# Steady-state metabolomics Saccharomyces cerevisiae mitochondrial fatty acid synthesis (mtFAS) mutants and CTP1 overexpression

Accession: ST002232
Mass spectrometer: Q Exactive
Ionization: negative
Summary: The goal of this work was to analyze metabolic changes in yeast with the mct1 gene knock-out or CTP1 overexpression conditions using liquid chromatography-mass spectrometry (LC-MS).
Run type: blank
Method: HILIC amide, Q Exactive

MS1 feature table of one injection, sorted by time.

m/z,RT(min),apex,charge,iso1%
121.028,3.17,3.4e6,-,-
124.015,3.17,3.1e6,-,-
102.010,3.17,2.5e6,-,-
145.016,3.17,2.2e6,-,-
130.029,3.17,2.1e6,-,-
97.005,3.17,1.9e6,-,-
103.018,3.17,1.8e6,-,-
106.036,3.17,1.5e6,-,-
106.049,3.17,1.3e6,-,-
168.032,3.17,1.3e6,-,-
80.002,3.17,1.3e6,-,-
169.039,3.17,1.1e6,-,-
278.116,3.18,2.8e6,-,-
218.105,3.18,2.6e6,-,-
305.127,3.18,2.4e6,-,-
280.131,3.18,2.3e6,-,-
294.111,3.18,2.2e6,-,-
279.111,3.18,2.1e6,-,-
236.094,3.18,1.7e6,-,-
254.105,3.18,1.6e6,-,-
317.127,3.18,1.4e6,-,-
256.084,3.18,1.3e6,-,-
319.142,3.18,1.3e6,-,-
227.094,3.18,1.3e6,-,-
344.137,3.18,1.3e6,-,-
335.137,3.18,1.1e6,-,-
331.142,3.18,1.1e6,-,-
201.078,3.18,5.7e6,-,-
195.068,3.18,4.9e6,-,-
264.100,3.18,4.2e6,-,-
222.078,3.18,3.6e6,-,-
255.100,3.18,3.3e6,-,-
197.058,3.18,3.3e6,-,-
253.084,3.18,2.6e6,-,-
215.094,3.18,2.5e6,-,-
235.074,3.18,2.5e6,-,-
269.115,3.18,2.4e6,-,-
240.089,3.18,2.4e6,-,-
186.042,3.18,2.3e6,-,-
238.073,3.18,2.2e6,-,-
197.047,3.18,2.1e6,-,-
296.126,3.18,1.7e6,-,-
133.056,3.18,1.7e6,-,-
173.066,3.18,1.7e6,-,-
281.115,3.18,1.7e6,-,-
224.058,3.18,1.6e6,-,-
265.084,3.18,1.5e6,-,-
265.120,3.18,1.4e6,-,-
174.050,3.18,1.4e6,-,-
185.066,3.18,1.4e6,-,-
176.066,3.18,1.3e6,-,-
231.100,3.18,1.2e6,-,-
190.081,3.18,1.2e6,-,-
266.079,3.18,1.2e6,-,-
319.105,3.18,1.1e6,-,-
277.120,3.18,1.1e6,-,-
145.041,3.18,1.1e6,-,-
173.058,3.18,1.1e6,-,-
82.030,3.18,6.7e6,-,-
108.057,3.18,6.6e6,-,-
81.046,3.18,4.8e6,-,-
165.078,3.18,3.2e6,-,-
189.042,3.18,1.9e6,-,-
127.052,3.18,1.3e6,-,-
94.005,3.18,1.2e6,-,-
292.095,3.18,1.2e6,-,-
141.067,3.18,1.1e6,-,-
122.025,3.19,1.1e6,-,-
159.056,3.20,1.2e6,-,-
165.067,3.20,1.1e6,-,-
106.045,3.22,3.3e6,-,-
119.062,3.23,5.2e6,-,-
106.038,3.23,3.9e6,-,-
107.038,3.23,3.9e6,-,-
110.044,3.23,2.1e6,-,-
141.021,3.23,5.0e6,-,-
103.018,3.23,1.7e6,-,-
145.041,3.23,1.3e6,-,-
154.029,3.23,1.1e6,-,-
144.020,3.24,3.0e6,-,-
118.005,3.24,2.8e6,-,-
198.042,3.24,1.7e6,-,-
90.013,3.24,1.3e6,-,-
101.000,3.24,1.2e6,-,-
105.034,3.25,1.1e6,-,-
121.056,3.26,1.6e6,-,-
158.036,3.26,5.1e6,-,-
199.063,3.26,4.5e6,-,-
170.072,3.26,3.5e6,-,-
242.105,3.26,2.5e6,-,-
253.121,3.26,2.2e6,-,-
122.073,3.26,2.2e6,-,-
186.067,3.26,2.1e6,-,-
180.032,3.26,1.5e6,-,-
154.062,3.26,1.4e6,-,-
204.078,3.26,1.1e6,-,-
279.100,3.27,1.5e6,-,-
176.083,3.29,3.5e6,-,-
276.100,3.29,2.6e6,-,-
292.131,3.29,1.8e6,-,-
284.126,3.29,1.3e6,-,-
259.095,3.29,1.3e6,-,-
257.079,3.29,1.2e6,-,-
81.046,3.30,5.0e6,-,-
134.895,3.30,6.0e6,-,-
149.072,3.31,1.2e6,-,-
141.021,3.31,5.5e6,-,-
144.020,3.31,3.4e6,-,-
145.016,3.31,2.7e6,-,-
262.084,3.31,2.0e6,-,-
209.058,3.31,1.6e6,-,-
168.032,3.31,1.5e6,-,-
194.047,3.31,1.4e6,-,-
242.068,3.31,1.4e6,-,-
131.013,3.31,1.3e6,-,-
128.013,3.31,1.2e6,-,-
133.056,3.31,1.2e6,-,-
154.041,3.32,2.3e6,-,-
139.051,3.32,2.2e6,-,-
244.084,3.32,1.9e6,-,-
124.056,3.32,1.4e6,-,-
145.041,3.32,1.3e6,-,-
157.060,3.32,1.2e6,-,-
151.071,3.32,1.2e6,-,-
243.089,3.32,1.1e6,-,-
214.073,3.32,6.9e6,-,-
223.074,3.32,5.8e6,1,12
181.052,3.32,4.8e6,-,-
241.084,3.32,4.1e6,-,-
249.089,3.32,3.3e6,-,-
208.063,3.32,3.2e6,-,-
267.100,3.32,2.5e6,-,-
250.084,3.32,2.4e6,-,-
294.111,3.32,2.2e6,-,-
291.111,3.32,2.2e6,-,-
198.042,3.32,2.0e6,-,-
290.116,3.32,1.9e6,-,-
211.063,3.32,1.8e6,-,-
268.095,3.32,1.7e6,-,-
185.058,3.32,1.4e6,-,-
252.089,3.32,1.4e6,-,-
220.063,3.32,1.1e6,-,-
226.073,3.32,4.5e6,-,-
227.069,3.32,3.0e6,-,-
282.111,3.32,2.8e6,-,-
257.115,3.32,2.8e6,-,-
280.095,3.32,2.3e6,-,-
263.105,3.32,2.1e6,-,-
230.068,3.32,2.1e6,-,-
279.111,3.32,2.1e6,-,-
270.111,3.32,1.8e6,-,-
303.111,3.32,1.7e6,-,-
321.121,3.32,1.5e6,-,-
201.042,3.32,1.5e6,-,-
261.089,3.32,1.3e6,-,-
256.095,3.32,1.3e6,-,-
184.052,3.32,1.3e6,-,-
283.095,3.32,1.3e6,-,-
288.100,3.32,1.2e6,-,-
254.079,3.32,1.1e6,-,-
144.044,3.33,3.8e6,-,-
118.005,3.33,3.5e6,-,-
124.015,3.33,3.0e6,-,-
103.018,3.33,2.3e6,-,-
114.010,3.33,2.1e6,-,-
140.026,3.33,1.9e6,-,-
128.026,3.33,1.6e6,-,-
157.016,3.33,1.2e6,-,-
96.046,3.34,1.3e6,-,-
122.040,3.34,1.2e6,-,-
82.030,3.36,6.8e6,-,-
82.041,3.36,6.2e6,-,-
92.029,3.36,1.5e6,-,-
103.018,3.36,1.6e6,-,-
202.110,3.37,1.5e6,-,-
106.046,3.39,1.7e6,-,-
106.045,3.40,3.4e6,-,-
130.029,3.40,2.1e6,-,-
279.111,3.42,1.9e6,-,-
290.116,3.42,1.5e6,-,-
277.095,3.42,1.2e6,-,-
90.013,3.42,1.2e6,-,-
159.031,3.44,6.5e6,-,-
141.021,3.44,5.5e6,-,-
118.005,3.44,3.3e6,-,-
124.015,3.44,2.6e6,-,-
167.036,3.44,2.2e6,-,-
114.010,3.44,1.7e6,-,-
129.033,3.44,2.5e6,-,-
103.018,3.44,2.4e6,-,-
110.036,3.45,5.4e6,-,-
107.038,3.45,4.7e6,-,-
81.046,3.45,4.5e6,-,-
99.020,3.45,3.2e6,-,-
77.014,3.45,2.3e6,-,-
120.061,3.45,2.2e6,-,-
149.036,3.45,1.9e6,-,-
92.014,3.45,1.5e6,-,-
108.021,3.45,5.4e6,-,-
160.063,3.45,4.1e6,-,-
132.061,3.45,3.7e6,-,-
131.041,3.45,3.3e6,-,-
133.060,3.45,3.3e6,-,-
102.010,3.45,2.6e6,-,-
103.031,3.45,1.9e6,-,-
185.071,3.45,1.9e6,-,-
140.047,3.45,1.2e6,-,-
98.036,3.45,1.2e6,-,-
131.062,3.46,2.8e6,-,-
133.056,3.46,2.2e6,-,-
118.045,3.46,1.2e6,-,-
162.087,3.46,1.1e6,-,-
134.895,3.46,3.3e6,-,-
81.046,3.47,4.6e6,-,-
125.036,3.47,3.0e6,-,-
244.120,3.48,1.1e6,-,-
92.029,3.48,1.6e6,-,-
172.088,3.49,1.2e6,-,-
106.045,3.50,3.3e6,-,-
124.015,3.50,2.8e6,-,-
133.016,3.50,2.5e6,-,-
172.027,3.50,1.2e6,-,-
131.013,3.50,1.2e6,-,-
147.044,3.50,1.1e6,-,-
101.000,3.50,1.1e6,-,-
335.137,3.50,1.1e6,-,-
80.002,3.50,1.1e6,-,-
81.046,3.52,5.0e6,-,-
106.037,3.52,2.8e6,-,-
97.005,3.52,2.2e6,-,-
106.049,3.52,1.9e6,-,-
118.005,3.52,3.1e6,-,-
106.046,3.52,2.7e6,-,-
121.056,3.52,1.9e6,-,-
145.041,3.52,1.2e6,-,-
108.021,3.53,6.2e6,-,-
134.000,3.53,1.1e6,-,-
113.000,3.53,1.1e6,-,-
281.248,3.54,1.2e6,-,-
134.895,3.54,2.7e6,-,-
186.086,3.55,1.6e6,-,-
173.058,3.55,1.2e6,-,-
82.030,3.55,6.9e6,-,-
106.038,3.55,6.5e6,-,-
81.046,3.55,5.1e6,-,-
148.063,3.55,3.4e6,-,-
97.005,3.56,2.0e6,-,-
158.060,3.56,1.5e6,-,-
106.030,3.56,1.3e6,-,-
128.036,3.56,1.2e6,-,-
103.018,3.59,2.0e6,-,-
128.026,3.59,1.7e6,-,-
108.021,3.59,6.7e6,-,-
117.021,3.59,6.2e6,-,-
121.028,3.59,5.3e6,-,-
144.020,3.59,4.2e6,-,-
124.015,3.59,3.7e6,-,-
176.058,3.59,2.5e6,-,-
215.057,3.59,1.5e6,-,-
105.034,3.59,1.4e6,-,-
188.066,3.59,1.2e6,-,-
141.021,3.60,6.3e6,-,-
118.005,3.60,4.0e6,-,-
186.042,3.60,3.4e6,-,-
250.084,3.60,3.2e6,-,-
212.058,3.60,3.2e6,-,-
129.034,3.60,2.7e6,-,-
173.066,3.60,2.3e6,-,-
194.047,3.60,1.8e6,-,-
221.058,3.60,1.8e6,-,-
261.089,3.60,1.3e6,-,-
238.110,3.60,1.2e6,-,-
291.111,3.60,2.3e6,-,-
209.058,3.60,2.3e6,-,-
114.010,3.60,2.1e6,-,-
168.032,3.60,2.1e6,-,-
147.040,3.60,1.9e6,-,-
142.016,3.60,1.7e6,-,-
169.040,3.60,1.6e6,-,-
101.000,3.60,1.6e6,-,-
236.069,3.60,1.5e6,-,-
108.034,3.60,1.4e6,-,-
123.031,3.60,1.4e6,-,-
121.016,3.60,1.3e6,-,-
184.027,3.60,1.3e6,-,-
121.005,3.60,1.3e6,-,-
160.015,3.60,1.3e6,-,-
183.042,3.60,1.3e6,-,-
161.011,3.60,1.3e6,-,-
107.013,3.60,1.3e6,-,-
145.028,3.60,1.2e6,-,-
148.015,3.60,1.2e6,-,-
159.051,3.60,1.2e6,-,-
174.050,3.60,1.2e6,-,-
157.016,3.60,1.1e6,-,-
183.051,3.60,1.1e6,-,-
151.099,3.60,1.3e6,-,-
318.122,3.61,1.1e6,-,-
172.027,3.61,1.1e6,-,-
144.032,3.61,1.1e6,-,-
132.033,3.61,1.1e6,-,-
180.042,3.61,1.1e6,-,-
247.074,3.62,1.1e6,-,-
82.030,3.64,6.2e6,-,-
82.041,3.65,6.7e6,-,-
108.021,3.65,6.5e6,-,-
117.021,3.65,6.1e6,-,-
200.058,3.65,5.9e6,-,-
188.058,3.65,5.2e6,-,-
141.021,3.65,4.6e6,-,-
104.026,3.65,4.4e6,-,-
135.031,3.65,4.4e6,-,-
132.021,3.65,4.3e6,-,-
144.044,3.65,4.3e6,-,-
81.046,3.65,3.9e6,-,-
185.047,3.65,3.9e6,-,-
158.055,3.65,3.7e6,-,-
99.020,3.65,3.7e6,-,-
146.047,3.65,3.5e6,-,-
133.016,3.65,3.4e6,-,-
124.015,3.65,3.1e6,-,-
174.042,3.65,2.9e6,-,-
102.010,3.65,2.9e6,-,-
197.058,3.65,2.8e6,-,-
119.037,3.65,2.6e6,-,-
253.084,3.65,2.5e6,-,-
198.042,3.65,2.4e6,-,-
77.014,3.65,2.3e6,-,-
97.005,3.65,2.3e6,-,-
171.031,3.65,2.3e6,-,-
103.018,3.65,2.2e6,-,-
226.085,3.65,2.2e6,-,-
156.032,3.65,2.1e6,-,-
239.069,3.65,2.0e6,-,-
268.095,3.65,1.9e6,-,-
96.009,3.65,1.8e6,-,-
185.071,3.65,1.7e6,-,-
136.015,3.65,1.6e6,-,-
137.047,3.65,1.5e6,-,-
175.026,3.65,1.5e6,-,-
211.063,3.65,1.5e6,-,-
94.005,3.65,1.4e6,-,-
123.031,3.65,1.3e6,-,-
205.073,3.65,5.4e6,-,-
164.047,3.65,4.2e6,-,-
187.074,3.65,4.2e6,-,-
266.116,3.65,3.7e6,-,-
238.085,3.65,3.6e6,-,-
229.084,3.65,3.2e6,-,-
172.071,3.65,3.2e6,-,-
235.074,3.65,2.6e6,-,-
162.031,3.65,2.5e6,-,-
154.041,3.65,2.4e6,-,-
279.111,3.65,2.2e6,-,-
236.094,3.65,1.8e6,-,-
199.082,3.65,1.8e6,-,-
214.093,3.65,1.6e6,-,-
293.127,3.65,1.5e6,-,-
180.032,3.65,1.5e6,-,-
164.066,3.65,1.5e6,-,-
174.031,3.65,1.4e6,-,-
185.058,3.65,1.4e6,-,-
251.068,3.65,1.3e6,-,-
184.071,3.65,1.2e6,-,-
185.066,3.65,1.2e6,-,-
309.121,3.65,1.2e6,-,-
249.089,3.66,3.4e6,-,-
290.116,3.66,1.8e6,-,-
302.116,3.66,1.2e6,-,-
117.029,3.67,1.8e6,-,-
89.018,3.67,1.3e6,-,-
160.027,3.67,1.2e6,-,-
81.046,3.67,2.9e6,-,-
283.264,3.67,2.2e6,-,-
268.131,3.67,1.7e6,-,-
321.121,3.67,1.2e6,-,-
145.016,3.69,1.7e6,-,-
82.030,3.69,6.4e6,-,-
82.041,3.69,6.3e6,-,-
124.056,3.69,1.3e6,-,-
141.021,3.71,5.6e6,-,-
118.005,3.71,3.3e6,-,-
124.015,3.71,3.0e6,-,-
156.032,3.71,2.3e6,-,-
114.010,3.71,2.0e6,-,-
134.895,3.72,4.2e6,-,-
135.971,3.72,1.5e6,-,-
122.056,3.72,2.2e6,-,-
317.126,3.72,1.7e6,-,-
194.047,3.72,1.6e6,-,-
263.105,3.72,1.6e6,-,-
220.063,3.72,1.3e6,-,-
332.137,3.72,1.2e6,-,-
145.040,3.72,1.1e6,-,-
220.084,3.72,1.1e6,-,-
223.074,3.73,6.6e6,-,-
82.030,3.73,5.8e6,-,-
238.085,3.73,4.7e6,-,-
81.046,3.73,4.2e6,-,-
132.040,3.73,4.1e6,-,-
